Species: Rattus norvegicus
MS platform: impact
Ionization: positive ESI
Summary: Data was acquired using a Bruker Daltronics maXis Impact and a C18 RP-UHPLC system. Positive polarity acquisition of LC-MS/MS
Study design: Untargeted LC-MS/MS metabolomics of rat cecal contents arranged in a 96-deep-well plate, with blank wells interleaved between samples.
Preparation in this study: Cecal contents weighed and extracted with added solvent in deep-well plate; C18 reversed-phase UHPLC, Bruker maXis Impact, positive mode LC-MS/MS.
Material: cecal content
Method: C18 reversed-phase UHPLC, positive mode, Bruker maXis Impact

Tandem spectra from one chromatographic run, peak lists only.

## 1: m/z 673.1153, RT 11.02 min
175.130 : 5; 283.263 : 6; 284.261 : 5; 311.289 : 5; 312.293 : 5
389.243 : 7; 438.287 : 5; 447.289 : 6; 467.306 : 4; 673.116 : 100

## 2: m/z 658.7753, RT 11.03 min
117.092 : 7; 313.194 : 5; 389.248 : 5; 447.287 : 5; 453.288 : 5
505.327 : 5; 593.385 : 5; 621.408 : 7; 651.426 : 5; 658.776 : 100

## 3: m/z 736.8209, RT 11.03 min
117.088 : 5; 175.130 : 6; 233.173 : 7; 367.222 : 5; 454.273 : 6
505.327 : 5; 563.368 : 5; 570.369 : 6; 679.457 : 6; 736.822 : 100

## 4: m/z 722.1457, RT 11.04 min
115.075 : 6; 117.091 : 10; 157.119 : 7; 380.243 : 5; 389.245 : 7
447.287 : 5; 461.285 : 7; 497.321 : 5; 621.412 : 6; 722.149 : 100

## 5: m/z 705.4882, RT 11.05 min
117.090 : 41; 157.123 : 28; 177.115 : 21; 355.068 : 23; 361.212 : 37
535.341 : 29; 593.379 : 27; 702.131 : 65; 702.467 : 100; 702.799 : 40

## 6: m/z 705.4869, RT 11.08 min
87.043 : 63; 99.079 : 59; 117.090 : 85; 157.119 : 50; 175.131 : 63
438.279 : 49; 505.324 : 67; 695.441 : 45; 702.134 : 49; 702.470 : 100

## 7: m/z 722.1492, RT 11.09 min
117.091 : 8; 175.132 : 6; 374.223 : 6; 380.243 : 6; 447.290 : 8
490.305 : 7; 505.328 : 6; 563.369 : 7; 679.458 : 7; 722.149 : 100

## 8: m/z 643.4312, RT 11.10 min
117.090 : 6; 175.130 : 4; 389.247 : 5; 431.277 : 4; 433.274 : 5
447.286 : 5; 563.370 : 4; 607.404 : 4; 621.412 : 4; 643.429 : 100

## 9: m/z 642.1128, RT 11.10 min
175.132 : 90; 389.253 : 76; 402.258 : 58; 409.267 : 73; 447.288 : 85
491.316 : 81; 505.339 : 64; 564.374 : 56; 607.392 : 58; 621.410 : 100

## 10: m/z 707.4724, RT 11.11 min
99.080 : 5; 117.090 : 8; 175.130 : 5; 389.248 : 6; 410.247 : 6
439.282 : 5; 468.303 : 6; 563.375 : 5; 621.410 : 6; 707.474 : 100

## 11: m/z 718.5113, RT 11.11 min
117.089 : 100; 403.745 : 49; 435.249 : 55; 447.287 : 80; 505.328 : 70
563.369 : 66; 621.407 : 66; 679.453 : 62; 716.134 : 65; 716.470 : 55

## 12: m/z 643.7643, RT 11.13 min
117.089 : 5; 373.236 : 4; 402.257 : 4; 433.276 : 7; 447.290 : 4
505.328 : 5; 563.365 : 5; 621.410 : 4; 642.164 : 3; 643.764 : 100

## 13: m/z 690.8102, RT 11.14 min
115.076 : 56; 117.089 : 80; 175.132 : 63; 186.122 : 60; 389.249 : 69
447.291 : 62; 475.307 : 60; 505.331 : 53; 687.457 : 54; 687.791 : 100

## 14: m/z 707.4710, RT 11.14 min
117.091 : 5; 175.132 : 6; 389.250 : 6; 391.222 : 5; 447.290 : 6
468.297 : 5; 505.327 : 5; 526.343 : 5; 621.415 : 4; 707.470 : 100

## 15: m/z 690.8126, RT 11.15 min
117.090 : 100; 175.133 : 83; 389.246 : 60; 438.286 : 51; 446.284 : 57
447.290 : 75; 505.331 : 63; 563.373 : 69; 621.409 : 51; 687.789 : 50

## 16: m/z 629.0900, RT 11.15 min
186.124 : 5; 380.237 : 4; 389.249 : 6; 438.287 : 6; 447.297 : 5
467.305 : 6; 505.329 : 7; 563.373 : 8; 621.412 : 7; 629.089 : 100

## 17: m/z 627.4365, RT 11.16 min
117.090 : 49; 371.234 : 44; 380.242 : 53; 389.248 : 70; 409.258 : 45
438.284 : 78; 447.287 : 100; 505.331 : 85; 563.366 : 72; 621.413 : 78

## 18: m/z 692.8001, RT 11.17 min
117.089 : 8; 311.292 : 10; 351.224 : 5; 417.260 : 5; 446.280 : 5
447.285 : 7; 504.322 : 5; 621.409 : 5; 679.457 : 7; 692.798 : 100

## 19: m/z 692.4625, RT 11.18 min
117.089 : 5; 311.291 : 4; 389.248 : 3; 405.241 : 5; 438.280 : 3
446.285 : 4; 447.289 : 3; 505.329 : 4; 679.451 : 3; 692.464 : 100

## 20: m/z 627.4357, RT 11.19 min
117.090 : 47; 175.131 : 44; 389.244 : 83; 409.265 : 51; 438.284 : 45
447.289 : 100; 505.332 : 84; 563.369 : 56; 621.406 : 67; 624.027 : 55

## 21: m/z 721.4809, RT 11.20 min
99.079 : 5; 117.089 : 8; 175.130 : 7; 273.186 : 5; 403.247 : 6
505.326 : 5; 563.362 : 6; 667.420 : 7; 679.451 : 5; 721.482 : 100

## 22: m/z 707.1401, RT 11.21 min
391.231 : 4; 438.289 : 4; 439.267 : 5; 447.287 : 7; 468.292 : 5
505.326 : 5; 563.374 : 5; 621.416 : 5; 681.434 : 4; 707.138 : 100

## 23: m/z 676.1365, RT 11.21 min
117.091 : 100; 157.121 : 77; 175.131 : 89; 361.216 : 79; 389.248 : 64
438.281 : 77; 447.286 : 84; 477.295 : 72; 496.330 : 66; 563.375 : 69

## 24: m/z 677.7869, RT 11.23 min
115.076 : 4; 117.091 : 6; 380.246 : 4; 419.255 : 6; 438.286 : 4
453.285 : 5; 505.333 : 4; 563.366 : 5; 651.425 : 4; 677.788 : 100

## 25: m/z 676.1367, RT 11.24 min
117.089 : 74; 175.131 : 60; 389.251 : 55; 409.263 : 65; 424.270 : 64
447.289 : 100; 477.296 : 69; 563.369 : 58; 621.415 : 63; 651.421 : 54

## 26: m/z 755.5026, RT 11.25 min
99.080 : 6; 117.090 : 8; 175.130 : 7; 177.111 : 5; 233.173 : 6
389.246 : 4; 419.256 : 5; 621.411 : 8; 753.497 : 4; 755.503 : 100

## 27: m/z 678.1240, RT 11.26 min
99.080 : 6; 117.090 : 6; 175.133 : 6; 389.248 : 6; 419.259 : 7
424.269 : 9; 482.811 : 6; 505.334 : 6; 621.410 : 6; 678.122 : 100

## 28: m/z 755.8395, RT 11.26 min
99.080 : 7; 115.075 : 4; 117.090 : 9; 175.132 : 5; 409.265 : 4
425.262 : 4; 505.328 : 4; 570.357 : 4; 723.476 : 4; 755.837 : 100

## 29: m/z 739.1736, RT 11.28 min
115.075 : 61; 117.090 : 100; 157.122 : 65; 175.130 : 67; 419.266 : 49
519.333 : 47; 679.438 : 57; 736.489 : 85; 736.827 : 77; 737.487 : 100

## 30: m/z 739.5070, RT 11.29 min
87.044 : 62; 99.078 : 51; 117.088 : 68; 133.084 : 41; 175.131 : 59
409.265 : 49; 447.292 : 64; 736.159 : 48; 736.488 : 100; 737.495 : 61

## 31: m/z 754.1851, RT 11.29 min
115.074 : 46; 117.090 : 100; 175.132 : 52; 367.216 : 50; 380.239 : 41
467.304 : 51; 621.411 : 43; 679.450 : 45; 737.493 : 57; 751.161 : 41

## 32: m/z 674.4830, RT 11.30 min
117.091 : 100; 175.131 : 73; 389.247 : 80; 395.242 : 66; 419.258 : 88
424.270 : 83; 482.309 : 69; 505.330 : 79; 563.370 : 73; 621.413 : 95

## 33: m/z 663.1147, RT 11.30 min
311.295 : 5; 402.253 : 5; 438.284 : 5; 447.285 : 4; 491.314 : 3
505.332 : 7; 563.370 : 6; 607.392 : 4; 621.405 : 6; 663.112 : 100

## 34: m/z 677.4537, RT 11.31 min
117.091 : 6; 361.218 : 4; 409.262 : 5; 424.269 : 5; 447.289 : 5
505.331 : 5; 511.327 : 4; 621.409 : 4; 651.422 : 5; 677.453 : 100

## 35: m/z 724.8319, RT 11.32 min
99.080 : 34; 117.089 : 53; 175.133 : 35; 533.345 : 27; 651.422 : 29
679.456 : 42; 721.477 : 54; 721.817 : 100; 722.152 : 65; 722.472 : 34

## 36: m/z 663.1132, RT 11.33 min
117.091 : 5; 158.963 : 3; 311.292 : 5; 389.250 : 4; 402.260 : 4
438.283 : 4; 447.292 : 6; 563.370 : 4; 621.409 : 4; 663.112 : 100

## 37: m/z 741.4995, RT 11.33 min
87.043 : 5; 117.089 : 10; 157.121 : 7; 377.209 : 5; 447.291 : 7
490.307 : 8; 505.328 : 6; 563.371 : 7; 737.500 : 5; 741.493 : 100

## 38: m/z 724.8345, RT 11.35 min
117.089 : 67; 157.121 : 55; 175.131 : 54; 419.256 : 43; 447.294 : 58
505.331 : 39; 621.414 : 71; 721.478 : 79; 721.814 : 100; 722.140 : 58

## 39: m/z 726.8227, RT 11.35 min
117.089 : 10; 388.241 : 5; 389.247 : 6; 391.232 : 5; 439.268 : 5
446.279 : 7; 496.324 : 5; 497.815 : 5; 679.453 : 5; 726.820 : 100

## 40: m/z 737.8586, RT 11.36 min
117.090 : 94; 157.121 : 86; 175.132 : 100; 233.174 : 68; 432.264 : 77
438.281 : 66; 447.288 : 69; 461.289 : 77; 467.306 : 61; 735.477 : 88

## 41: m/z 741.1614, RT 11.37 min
99.080 : 5; 117.089 : 5; 175.132 : 4; 432.263 : 4; 438.284 : 6
467.300 : 4; 490.310 : 5; 563.372 : 5; 679.452 : 6; 741.164 : 100

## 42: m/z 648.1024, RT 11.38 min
117.090 : 9; 175.132 : 5; 186.122 : 5; 389.245 : 6; 409.268 : 5
447.287 : 8; 505.327 : 5; 563.373 : 9; 621.416 : 5; 648.104 : 100

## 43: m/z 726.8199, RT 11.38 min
87.044 : 6; 117.090 : 9; 175.129 : 6; 409.268 : 6; 431.778 : 6
438.283 : 7; 447.290 : 6; 467.306 : 7; 468.293 : 6; 726.823 : 100

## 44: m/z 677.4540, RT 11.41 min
117.089 : 6; 424.260 : 4; 438.285 : 4; 453.289 : 4; 467.306 : 6
477.293 : 5; 563.371 : 5; 621.418 : 4; 651.428 : 4; 677.454 : 100

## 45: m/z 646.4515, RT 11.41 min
117.089 : 60; 175.131 : 91; 389.249 : 100; 409.263 : 95; 438.281 : 65
447.289 : 90; 467.808 : 64; 505.328 : 70; 563.366 : 88; 621.410 : 79

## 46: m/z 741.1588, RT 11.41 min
186.123 : 5; 389.244 : 7; 447.291 : 6; 461.287 : 6; 490.305 : 5
505.333 : 5; 548.350 : 5; 621.411 : 6; 737.493 : 9; 741.161 : 100

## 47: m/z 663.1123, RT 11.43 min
175.131 : 5; 389.247 : 5; 409.263 : 4; 447.286 : 5; 460.295 : 5
467.304 : 4; 489.319 : 4; 491.311 : 4; 505.334 : 4; 663.112 : 100

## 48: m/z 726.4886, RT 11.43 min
157.102 : 4; 175.133 : 4; 389.247 : 4; 409.265 : 5; 410.254 : 4
439.279 : 4; 447.289 : 5; 467.305 : 4; 497.310 : 4; 726.486 : 100

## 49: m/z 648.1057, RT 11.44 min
117.091 : 6; 389.248 : 7; 409.262 : 5; 438.280 : 6; 447.288 : 10
467.302 : 5; 505.329 : 6; 563.373 : 6; 621.406 : 8; 648.103 : 100

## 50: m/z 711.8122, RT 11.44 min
117.089 : 5; 175.132 : 3; 409.262 : 4; 431.280 : 3; 438.288 : 4
447.284 : 5; 504.323 : 3; 505.329 : 4; 695.450 : 3; 711.810 : 100

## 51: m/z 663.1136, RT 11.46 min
375.231 : 3; 380.244 : 3; 389.248 : 4; 402.763 : 3; 431.277 : 4
433.271 : 3; 447.288 : 5; 491.313 : 4; 505.329 : 3; 663.113 : 100

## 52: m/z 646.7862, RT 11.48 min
117.090 : 70; 380.241 : 45; 389.249 : 81; 409.268 : 54; 438.286 : 48
447.292 : 100; 467.308 : 63; 505.328 : 92; 563.372 : 91; 621.412 : 75

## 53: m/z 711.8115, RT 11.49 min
117.090 : 4; 175.132 : 5; 389.251 : 4; 405.238 : 4; 409.265 : 4
447.291 : 4; 504.326 : 4; 505.327 : 4; 695.451 : 4; 711.811 : 100

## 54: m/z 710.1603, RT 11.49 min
99.079 : 59; 117.090 : 100; 389.245 : 76; 405.245 : 64; 417.258 : 55
447.286 : 68; 463.283 : 61; 505.327 : 55; 621.416 : 70; 679.457 : 63

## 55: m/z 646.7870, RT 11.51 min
380.242 : 65; 389.249 : 83; 409.767 : 53; 438.284 : 59; 447.289 : 100
467.308 : 56; 496.327 : 46; 505.332 : 85; 563.373 : 70; 621.411 : 72

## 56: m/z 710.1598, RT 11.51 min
117.090 : 100; 175.131 : 69; 233.172 : 60; 389.248 : 62; 446.281 : 79
447.290 : 81; 533.344 : 61; 563.369 : 61; 679.452 : 62; 695.456 : 78

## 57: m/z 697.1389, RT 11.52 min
117.090 : 5; 311.293 : 25; 312.297 : 5; 389.248 : 5; 395.251 : 5
419.257 : 5; 447.289 : 6; 453.290 : 6; 477.303 : 6; 697.136 : 100

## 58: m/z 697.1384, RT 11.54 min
117.089 : 5; 311.292 : 15; 312.292 : 5; 371.237 : 4; 380.242 : 4
395.251 : 4; 482.314 : 4; 505.333 : 4; 679.453 : 4; 697.136 : 100

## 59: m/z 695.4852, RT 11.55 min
117.090 : 27; 175.133 : 27; 309.274 : 24; 311.293 : 100; 424.276 : 31
477.296 : 24; 505.336 : 24; 511.335 : 24; 563.376 : 31; 679.451 : 28

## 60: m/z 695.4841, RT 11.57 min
117.089 : 29; 157.120 : 24; 175.130 : 22; 311.292 : 100; 395.247 : 20
438.285 : 27; 453.287 : 36; 477.299 : 23; 621.414 : 31; 679.457 : 25

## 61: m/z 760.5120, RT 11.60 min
87.041 : 4; 117.091 : 7; 151.085 : 5; 175.132 : 7; 380.252 : 4
491.315 : 4; 555.352 : 4; 723.488 : 4; 757.500 : 6; 760.511 : 100

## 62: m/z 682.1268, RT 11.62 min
117.092 : 5; 175.134 : 6; 283.263 : 12; 297.276 : 18; 311.291 : 20
312.298 : 7; 375.234 : 5; 409.273 : 6; 679.452 : 6; 682.127 : 100

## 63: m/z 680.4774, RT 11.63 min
117.091 : 25; 283.262 : 30; 297.278 : 72; 311.292 : 100; 389.245 : 23
402.254 : 27; 467.304 : 22; 505.332 : 36; 665.443 : 25; 677.400 : 26

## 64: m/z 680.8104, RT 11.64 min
157.104 : 19; 283.264 : 20; 297.275 : 73; 311.291 : 100; 389.245 : 19
402.255 : 18; 433.274 : 18; 447.289 : 19; 467.305 : 29; 665.436 : 22

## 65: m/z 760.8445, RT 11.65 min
117.090 : 10; 389.253 : 5; 409.761 : 5; 432.272 : 8; 432.773 : 5
439.278 : 6; 496.322 : 5; 621.408 : 5; 679.455 : 5; 760.845 : 100

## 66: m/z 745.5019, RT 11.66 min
117.093 : 6; 409.267 : 7; 439.276 : 6; 467.301 : 6; 489.317 : 5
505.328 : 5; 526.338 : 5; 737.497 : 7; 739.481 : 7; 745.500 : 100

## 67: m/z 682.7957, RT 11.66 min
283.260 : 11; 297.278 : 19; 311.293 : 25; 409.263 : 8; 431.274 : 8
433.274 : 7; 467.305 : 8; 621.419 : 7; 665.447 : 7; 682.796 : 100

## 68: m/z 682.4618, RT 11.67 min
99.080 : 4; 283.261 : 6; 297.279 : 9; 311.295 : 19; 402.261 : 4
447.292 : 4; 489.314 : 4; 489.821 : 3; 665.435 : 4; 682.461 : 100

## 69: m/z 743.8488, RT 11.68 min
87.044 : 72; 117.090 : 100; 133.085 : 60; 157.120 : 66; 389.241 : 90
447.286 : 64; 621.409 : 69; 737.502 : 71; 740.825 : 87; 741.157 : 65

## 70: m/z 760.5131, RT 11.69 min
99.081 : 5; 115.076 : 3; 175.131 : 5; 186.123 : 4; 409.260 : 4
438.284 : 4; 548.351 : 6; 555.360 : 5; 621.417 : 3; 760.513 : 100

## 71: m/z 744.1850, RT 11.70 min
87.041 : 72; 117.091 : 100; 175.133 : 64; 389.252 : 71; 410.258 : 89
438.285 : 51; 447.291 : 61; 468.300 : 96; 505.324 : 62; 621.420 : 58

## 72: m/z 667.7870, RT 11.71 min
226.951 : 7; 283.262 : 34; 284.264 : 5; 311.293 : 33; 312.298 : 5
389.251 : 7; 467.306 : 6; 505.335 : 7; 563.371 : 7; 667.786 : 100

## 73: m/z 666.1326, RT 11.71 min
117.091 : 19; 158.964 : 18; 175.132 : 20; 226.950 : 29; 283.262 : 94
311.293 : 100; 312.297 : 18; 389.249 : 19; 438.289 : 25; 447.292 : 28

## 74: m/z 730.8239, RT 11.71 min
157.121 : 6; 226.950 : 7; 380.241 : 5; 409.265 : 4; 417.265 : 4
563.367 : 4; 682.475 : 4; 727.971 : 6; 728.467 : 4; 730.825 : 100

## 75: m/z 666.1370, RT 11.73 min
117.091 : 40; 226.950 : 22; 283.263 : 100; 311.292 : 79; 380.244 : 28
447.290 : 38; 467.311 : 24; 505.327 : 29; 563.372 : 29; 621.414 : 25

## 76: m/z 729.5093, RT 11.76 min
175.133 : 79; 371.238 : 63; 389.245 : 68; 405.248 : 62; 467.314 : 70
475.312 : 64; 723.493 : 62; 726.488 : 100; 727.464 : 82; 727.972 : 80

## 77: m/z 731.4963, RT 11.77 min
117.091 : 5; 157.123 : 6; 226.950 : 7; 361.211 : 5; 389.246 : 4
405.248 : 5; 496.321 : 5; 505.328 : 5; 679.455 : 5; 731.495 : 100

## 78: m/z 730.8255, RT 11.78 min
99.080 : 5; 117.090 : 5; 157.121 : 7; 226.950 : 6; 417.265 : 7
446.281 : 5; 447.291 : 5; 463.288 : 5; 563.374 : 5; 730.825 : 100

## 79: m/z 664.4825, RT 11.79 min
117.090 : 61; 283.263 : 100; 311.294 : 91; 313.198 : 49; 389.248 : 55
409.264 : 67; 447.292 : 65; 505.333 : 64; 563.374 : 59; 621.417 : 58

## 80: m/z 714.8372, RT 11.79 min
117.091 : 56; 175.131 : 51; 226.949 : 73; 419.253 : 49; 447.287 : 51
667.455 : 46; 667.788 : 79; 711.809 : 100; 712.150 : 83; 712.474 : 65

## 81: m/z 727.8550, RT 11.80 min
87.044 : 49; 117.091 : 70; 175.135 : 51; 359.222 : 56; 389.252 : 55
417.263 : 100; 447.289 : 55; 475.303 : 77; 679.452 : 49; 685.443 : 68

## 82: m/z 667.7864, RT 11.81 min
283.262 : 15; 311.292 : 15; 312.297 : 5; 389.248 : 6; 438.286 : 6
447.290 : 8; 467.307 : 5; 505.333 : 5; 621.414 : 5; 667.786 : 100

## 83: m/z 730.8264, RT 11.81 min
117.088 : 5; 175.132 : 6; 233.173 : 4; 405.243 : 5; 417.266 : 7
447.293 : 4; 475.299 : 5; 621.413 : 5; 695.454 : 4; 730.827 : 100

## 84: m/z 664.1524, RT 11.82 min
283.262 : 89; 311.294 : 78; 389.248 : 74; 409.265 : 83; 438.286 : 93
447.290 : 100; 467.306 : 83; 496.326 : 75; 505.329 : 68; 621.414 : 79

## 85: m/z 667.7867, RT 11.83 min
283.262 : 14; 311.294 : 13; 389.251 : 5; 409.267 : 5; 438.285 : 5
447.290 : 7; 505.330 : 5; 563.375 : 5; 621.415 : 7; 667.789 : 100

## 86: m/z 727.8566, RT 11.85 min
99.080 : 22; 157.120 : 18; 417.265 : 18; 438.286 : 21; 446.281 : 20
463.285 : 20; 505.329 : 21; 685.435 : 100; 686.435 : 43; 687.438 : 18

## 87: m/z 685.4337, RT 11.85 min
283.262 : 13; 297.277 : 21; 311.292 : 29; 682.127 : 65; 682.461 : 100
682.632 : 13; 682.796 : 60; 683.131 : 30; 683.464 : 13; 685.435 : 54

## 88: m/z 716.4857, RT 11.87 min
226.950 : 3; 395.249 : 3; 447.287 : 3; 453.296 : 4; 477.303 : 4
482.317 : 4; 496.331 : 4; 667.786 : 6; 709.473 : 3; 716.487 : 100

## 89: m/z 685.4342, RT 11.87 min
297.278 : 20; 311.294 : 38; 682.128 : 69; 682.465 : 100; 682.629 : 12
682.797 : 65; 683.130 : 21; 683.472 : 16; 683.637 : 12; 685.433 : 58

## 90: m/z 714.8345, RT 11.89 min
117.090 : 91; 175.132 : 92; 371.239 : 57; 395.252 : 78; 409.265 : 74
419.259 : 100; 438.287 : 73; 447.289 : 94; 482.818 : 61; 621.415 : 69

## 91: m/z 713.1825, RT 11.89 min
115.075 : 64; 117.090 : 83; 175.134 : 98; 409.266 : 68; 438.289 : 78
447.292 : 75; 482.313 : 100; 511.342 : 87; 651.423 : 100; 709.469 : 74

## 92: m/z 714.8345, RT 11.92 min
87.045 : 97; 226.952 : 97; 233.174 : 90; 389.255 : 82; 409.266 : 90
424.271 : 80; 453.290 : 88; 482.313 : 100; 593.383 : 93; 709.479 : 80

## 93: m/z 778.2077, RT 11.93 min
117.092 : 85; 157.121 : 90; 165.101 : 69; 175.132 : 72; 377.214 : 77
433.276 : 78; 548.359 : 73; 730.822 : 80; 774.860 : 80; 775.187 : 100

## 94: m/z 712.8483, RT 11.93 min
175.134 : 65; 380.251 : 74; 389.255 : 66; 402.253 : 72; 419.260 : 66
424.274 : 96; 438.289 : 63; 482.312 : 70; 505.332 : 100; 667.791 : 65

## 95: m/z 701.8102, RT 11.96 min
158.965 : 9; 226.953 : 24; 389.251 : 5; 409.262 : 9; 447.291 : 6
489.326 : 7; 607.397 : 6; 679.459 : 7; 698.959 : 5; 701.810 : 100

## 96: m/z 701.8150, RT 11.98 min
158.965 : 5; 175.131 : 5; 226.950 : 12; 373.237 : 5; 438.284 : 5
447.288 : 5; 460.302 : 5; 518.340 : 6; 621.415 : 5; 701.814 : 100

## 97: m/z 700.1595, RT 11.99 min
117.091 : 40; 175.132 : 21; 226.953 : 50; 311.295 : 100; 312.297 : 29
460.299 : 25; 489.327 : 22; 491.318 : 25; 505.332 : 26; 697.643 : 27

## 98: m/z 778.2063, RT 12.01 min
99.078 : 66; 117.091 : 100; 133.087 : 53; 157.122 : 57; 175.133 : 56
226.952 : 96; 313.199 : 71; 433.268 : 50; 461.781 : 53; 519.332 : 66

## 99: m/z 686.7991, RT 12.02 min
117.091 : 7; 175.131 : 6; 311.296 : 10; 312.296 : 12; 447.294 : 13
505.334 : 7; 621.425 : 6; 667.458 : 7; 667.785 : 12; 686.799 : 100

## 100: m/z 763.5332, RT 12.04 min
87.045 : 46; 99.080 : 56; 117.091 : 100; 158.091 : 53; 158.963 : 76
175.132 : 58; 226.949 : 71; 438.286 : 72; 439.284 : 50; 679.454 : 83
